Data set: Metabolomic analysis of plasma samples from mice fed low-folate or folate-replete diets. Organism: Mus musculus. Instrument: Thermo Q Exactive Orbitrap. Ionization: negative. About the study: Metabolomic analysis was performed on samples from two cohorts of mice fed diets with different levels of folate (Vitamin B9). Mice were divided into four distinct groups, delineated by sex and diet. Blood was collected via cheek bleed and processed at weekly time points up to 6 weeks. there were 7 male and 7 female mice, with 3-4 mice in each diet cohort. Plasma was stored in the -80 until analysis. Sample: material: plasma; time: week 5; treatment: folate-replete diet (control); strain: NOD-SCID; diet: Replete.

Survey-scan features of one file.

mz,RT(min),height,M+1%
341.271,1.86,8.2e4,-
468.251,1.88,2.3e5,-
519.330,1.88,1.9e5,-
610.377,1.88,1.8e5,46
363.256,1.88,1.6e5,-
337.239,1.88,1.4e5,-
315.255,1.88,1.4e5,-
482.241,1.88,1.3e5,-
250.145,1.90,2.6e5,-
520.342,1.90,2.2e5,-
125.900,1.90,2.0e5,-
555.316,1.90,2.0e5,-
329.192,1.90,1.1e5,-
249.150,1.90,1.1e5,-
423.253,1.90,8.4e4,-
554.349,1.90,7.8e4,-
407.222,1.92,2.3e5,-
492.311,1.92,1.8e5,-
419.258,1.92,1.5e5,-
497.279,1.92,1.4e5,-
335.224,1.92,1.3e5,-
166.041,1.92,1.2e5,-
219.070,1.92,1.2e5,-
603.315,1.92,8.1e4,-
758.575,1.92,7.7e4,-
850.614,1.92,7.2e4,-
365.141,1.92,7.2e4,-
287.223,1.92,7.0e4,-
391.181,1.92,6.6e4,-
211.135,1.94,2.6e5,-
550.316,1.94,1.6e5,-
873.676,1.94,1.6e5,-
94.069,1.94,1.5e5,-
928.574,1.94,1.5e5,-
339.690,1.94,1.3e5,-
540.332,1.94,1.3e5,-
455.220,1.94,1.2e5,-
347.154,1.94,1.1e5,-
262.145,1.94,1.0e5,-
531.301,1.94,1.0e5,-
167.038,1.94,8.1e4,-
564.333,1.94,7.8e4,-
833.580,1.94,7.1e4,-
542.347,1.94,7.0e4,-
149.010,1.96,2.6e5,-
578.312,1.96,2.5e5,-
199.135,1.96,1.7e5,-
226.182,1.96,1.6e5,-
179.092,1.96,1.5e5,-
431.220,1.96,1.4e5,-
904.575,1.96,9.9e4,-
275.187,1.96,8.1e4,-
325.239,1.97,2.2e5,-
503.301,1.97,9.0e4,-
493.314,1.97,6.2e4,-
191.108,1.97,4.5e4,-
411.243,1.99,2.0e5,-
237.081,1.99,1.9e5,-
231.161,1.99,1.5e5,-
177.093,1.99,1.5e5,-
224.130,1.99,1.4e5,-
121.103,1.99,1.1e5,-
323.224,1.99,1.1e5,-
502.295,1.99,8.3e4,-
513.273,1.99,7.4e4,-
449.329,1.99,7.3e4,-
346.212,1.99,7.1e4,-
201.114,1.99,6.7e4,-
795.564,1.99,5.6e4,-
381.205,2.01,1.1e5,-
170.119,2.01,1.0e5,-
323.162,2.01,9.5e4,-
79.957,2.01,9.2e4,-
333.208,2.01,9.1e4,-
168.116,2.01,7.5e4,-
147.118,2.01,5.9e4,-
345.208,2.03,1.8e5,-
203.129,2.03,1.6e5,-
125.900,2.03,1.4e5,-
528.295,2.03,1.1e5,-
384.186,2.03,1.0e5,-
127.040,2.03,6.2e4,-
342.136,2.03,5.5e4,-
102.056,2.03,4.7e4,-
154.100,2.05,1.6e5,-
160.066,2.05,1.4e5,-
130.931,2.05,7.8e4,-
765.574,2.05,3.7e4,-
291.627,2.07,1.6e5,-
187.098,2.07,1.1e5,-
299.224,2.07,7.6e4,-
373.170,2.07,6.5e4,-
197.119,2.07,5.2e4,-
213.093,2.09,2.0e5,-
583.258,2.09,1.1e5,-
425.232,2.09,1.1e5,-
136.041,2.09,9.4e4,-
225.150,2.09,9.2e4,-
406.270,2.09,8.4e4,-
874.679,2.09,7.9e4,-
225.008,2.09,6.7e4,-
329.144,2.09,4.4e4,-
297.208,2.11,2.2e5,-
305.144,2.11,2.2e5,22
125.900,2.11,1.2e5,-
148.100,2.11,1.2e5,-
415.199,2.11,9.4e4,-
321.193,2.11,5.5e4,-
386.183,2.11,5.2e4,-
96.985,2.11,4.3e4,-
307.192,2.13,1.2e5,-
250.055,2.13,1.0e5,-
153.092,2.13,7.6e4,-
229.145,2.13,6.6e4,-
323.188,2.13,5.1e4,-
142.100,2.15,2.6e5,-
358.170,2.15,2.2e5,-
153.020,2.15,1.9e5,-
313.120,2.15,1.3e5,-
245.140,2.15,9.8e4,-
147.093,2.15,7.9e4,-
344.209,2.15,7.6e4,-
196.098,2.15,6.1e4,-
249.187,2.17,1.8e5,-
173.119,2.17,1.5e5,-
295.123,2.17,1.5e5,-
246.114,2.17,1.4e5,-
186.114,2.17,1.3e5,-
145.087,2.17,1.2e5,-
169.088,2.17,1.1e5,-
299.187,2.17,9.0e4,-
251.130,2.17,6.7e4,-
227.129,2.17,6.6e4,-
331.193,2.17,6.1e4,-
94.982,2.17,5.2e4,-
254.104,2.17,4.3e4,-
271.192,2.19,2.5e5,-
377.271,2.19,2.3e5,-
237.187,2.19,2.1e5,-
297.172,2.19,2.0e5,-
127.077,2.19,2.0e5,-
183.103,2.19,1.9e5,-
380.258,2.19,1.6e5,-
365.235,2.19,1.6e5,-
263.150,2.19,1.5e5,-
258.172,2.19,1.5e5,-
163.077,2.19,1.5e5,-
212.130,2.19,1.5e5,-
149.061,2.19,1.5e5,-
337.134,2.19,1.4e5,-
347.154,2.19,1.4e5,-
99.009,2.19,1.3e5,-
207.013,2.19,1.3e5,-
256.156,2.19,1.2e5,-
273.171,2.19,1.2e5,-
295.156,2.19,1.2e5,-
376.227,2.19,9.9e4,-
166.052,2.19,9.5e4,-
305.177,2.19,9.5e4,-
189.114,2.19,9.4e4,-
313.203,2.19,8.4e4,-
135.092,2.19,7.3e4,-
325.203,2.19,7.0e4,-
311.187,2.19,6.9e4,-
213.078,2.19,6.7e4,-
227.093,2.19,6.7e4,-
327.219,2.19,6.4e4,-
246.208,2.19,5.7e4,-
271.156,2.19,5.6e4,-
194.119,2.19,4.3e4,-
151.077,2.19,4.0e4,-
181.018,2.19,4.0e4,-
128.085,2.21,2.6e5,-
171.050,2.21,1.7e5,-
243.161,2.21,1.6e5,-
154.088,2.21,1.5e5,-
163.041,2.21,1.3e5,-
429.178,2.21,1.3e5,-
277.112,2.21,1.1e5,-
491.339,2.21,1.0e5,-
285.171,2.21,9.6e4,-
472.197,2.21,8.5e4,-
185.082,2.21,7.9e4,-
400.199,2.21,7.8e4,-
199.098,2.21,6.5e4,-
138.056,2.21,6.3e4,-
215.093,2.21,5.0e4,-
202.109,2.23,2.4e5,-
321.148,2.23,1.7e5,-
410.196,2.23,7.0e4,-
393.266,2.23,5.5e4,-
164.072,2.25,5.9e4,-
191.020,2.27,8.9e4,-
170.083,2.27,6.4e4,-
107.050,2.27,3.0e4,-
672.472,2.27,2.9e4,-
229.072,2.27,2.6e4,-
116.929,2.29,1.8e5,-
295.131,2.29,1.7e5,-
242.050,2.29,1.3e5,-
226.019,2.29,4.2e4,-
390.054,2.31,1.2e5,-
144.046,2.31,8.8e4,-
474.148,2.31,7.1e4,-
143.916,2.31,5.0e4,-
193.051,2.31,2.5e4,-
122.073,2.32,4.0e4,-
111.045,2.32,3.3e4,-
862.561,2.32,3.3e4,-
105.056,2.32,3.0e4,-
195.906,2.34,4.4e4,-
166.041,2.34,2.3e4,-
172.982,2.36,4.8e4,-
173.102,2.36,3.7e4,-
213.964,2.36,3.0e4,-
197.050,2.36,2.6e4,-
173.082,2.36,2.3e4,-
222.027,2.38,1.0e5,-
232.025,2.38,3.3e4,-
140.036,2.38,2.8e4,-
199.008,2.40,1.2e5,-
203.003,2.40,6.8e4,-
172.999,2.40,6.3e4,-
750.551,2.40,2.4e4,-
239.093,2.42,3.9e4,-
847.661,2.42,3.5e4,-
77.970,2.42,2.7e4,-
153.067,2.42,2.5e4,-
94.993,2.42,2.4e4,-
168.059,2.42,2.2e4,-
173.119,2.42,2.2e4,-
173.991,2.44,1.1e5,-
164.036,2.44,3.0e4,-
125.025,2.44,2.2e4,-
93.035,2.46,2.1e5,-
137.025,2.46,1.8e5,-
147.046,2.46,2.8e4,-
188.003,2.48,4.4e4,-
149.001,2.48,3.6e4,-
100.041,2.48,3.0e4,-
125.097,2.48,2.5e4,-
166.047,2.48,2.4e4,-
205.868,2.48,2.2e4,-
172.986,2.50,1.1e5,-
871.662,2.50,2.6e4,-
151.077,2.50,2.5e4,-
860.609,2.50,2.4e4,-
226.182,2.50,2.3e4,-
167.083,2.50,2.3e4,-
236.174,2.50,2.2e4,-
136.017,2.52,4.9e4,-
203.093,2.52,2.6e4,-
165.056,2.54,1.5e5,-
171.013,2.54,1.2e5,-
227.998,2.54,1.1e5,-
902.544,2.54,2.3e4,-
130.088,2.56,6.7e4,-
180.034,2.56,5.3e4,-
93.019,2.56,3.3e4,-
204.914,2.56,2.7e4,-
116.072,2.56,2.5e4,-
205.109,2.56,2.3e4,-
240.144,2.56,2.2e4,-
74.025,2.58,4.1e4,-
164.117,2.58,2.8e4,-
159.086,2.58,2.8e4,-
189.132,2.58,2.3e4,-
123.045,2.58,2.2e4,-
197.083,2.58,2.1e4,-
199.955,2.60,2.3e4,-
131.072,2.62,2.2e5,-
193.070,2.62,9.7e4,-
212.003,2.62,3.0e4,-
97.030,2.62,3.0e4,-
272.884,2.64,8.0e4,-
202.019,2.64,4.7e4,-
150.056,2.64,4.0e4,-
307.065,2.64,2.3e4,-
303.128,2.64,2.2e4,-
498.291,2.66,6.8e4,-
220.066,2.66,4.4e4,-
208.935,2.66,3.5e4,-
750.551,2.66,2.5e4,-
554.312,2.66,2.4e4,-
124.052,2.66,2.4e4,-
221.086,2.66,2.3e4,-
133.066,2.66,2.3e4,-
228.161,2.68,2.9e4,-
203.083,2.68,2.7e4,-
213.045,2.70,6.6e4,-
93.002,2.70,2.8e4,-
158.083,2.72,2.4e5,-
143.035,2.72,1.5e5,-
148.041,2.72,4.1e4,-
248.006,2.72,3.5e4,-
233.104,2.72,2.8e4,-
166.047,2.72,2.4e4,-
196.099,2.72,2.1e4,-
181.992,2.74,4.5e4,-
171.832,2.74,3.3e4,-
366.033,2.76,9.4e4,-
169.834,2.76,6.2e4,-
167.837,2.76,6.1e4,-
173.987,2.76,4.8e4,-
203.076,2.80,6.2e4,-
145.087,2.82,2.7e4,-
112.041,2.84,1.0e5,-
226.018,2.84,4.8e4,-
183.078,2.84,3.0e4,-
376.038,2.86,9.2e4,-
171.057,2.86,4.3e4,-
429.178,2.86,2.6e4,-
459.295,2.86,2.5e4,-
188.987,2.88,2.4e5,-
219.172,2.88,3.7e4,-
178.966,2.88,3.4e4,-
194.050,2.88,3.1e4,-
204.982,2.88,2.5e4,-
242.014,2.88,2.5e4,-
156.067,2.90,7.9e4,-
241.120,2.92,4.4e4,-
215.998,2.92,4.1e4,-
379.910,2.92,2.3e4,-
96.970,2.92,2.2e4,-
225.077,2.92,2.1e4,-
341.126,2.94,2.3e4,-
125.036,2.96,1.7e5,-
279.996,2.96,1.1e5,-
91.055,2.96,2.8e4,-
400.199,2.96,2.7e4,-
249.089,2.98,6.8e4,-
183.034,2.98,6.4e4,-
188.093,2.98,6.0e4,-
134.062,2.98,5.3e4,-
241.956,2.98,3.6e4,-
242.955,2.98,2.6e4,-
229.072,2.98,2.5e4,-
121.041,3.00,7.2e4,-
275.097,3.00,5.2e4,-
337.040,3.00,4.1e4,-
153.076,3.00,3.2e4,-
167.054,3.00,3.1e4,-
241.083,3.00,3.1e4,-
166.047,3.00,2.7e4,-
92.026,3.00,2.4e4,-
115.004,3.00,2.2e4,-
219.165,3.00,2.2e4,-
491.339,3.02,2.8e4,-
244.029,3.04,5.5e4,-
275.105,3.04,4.6e4,-
137.061,3.04,3.0e4,-
223.109,3.04,2.1e4,-
188.036,3.06,1.4e5,-
352.017,3.06,4.6e4,-
294.136,3.06,2.9e4,-
436.859,3.06,2.3e4,-
144.046,3.08,1.4e5,-
192.982,3.08,3.4e4,-
301.112,3.08,2.8e4,-
241.182,3.08,2.4e4,-
156.997,3.10,6.3e4,-
198.069,3.10,5.0e4,-
221.119,3.10,2.4e4,-
152.072,3.12,3.1e4,-
138.020,3.14,2.1e5,7
263.060,3.16,7.6e4,-
419.059,3.16,7.4e4,24
232.029,3.16,3.0e4,-
246.008,3.16,2.4e4,-
118.059,3.16,2.1e4,-
146.062,3.18,4.6e4,-
187.118,3.18,2.1e4,-
218.046,3.20,1.2e5,-
151.052,3.20,5.7e4,-
156.046,3.20,5.4e4,-
134.048,3.20,4.2e4,-
221.082,3.20,3.7e4,-
342.114,3.20,3.2e4,-
136.864,3.22,1.0e5,-
134.865,3.24,2.6e5,-
186.114,3.24,2.1e5,-
94.982,3.24,6.6e4,-
195.034,3.24,3.1e4,-
169.051,3.24,2.8e4,-
183.140,3.24,2.1e4,-
176.039,3.26,1.1e5,-
259.046,3.26,3.7e4,-
194.083,3.26,2.6e4,-
99.009,3.30,7.5e4,-
188.072,3.30,4.4e4,-
126.056,3.30,3.5e4,-
186.078,3.30,2.8e4,-
229.039,3.30,2.3e4,-
204.982,3.32,7.2e4,-
145.124,3.34,2.3e4,-
197.083,3.34,2.3e4,-
205.868,3.34,2.1e4,-
188.057,3.36,2.9e4,-
139.040,3.36,2.2e4,-
144.067,3.38,1.7e5,-
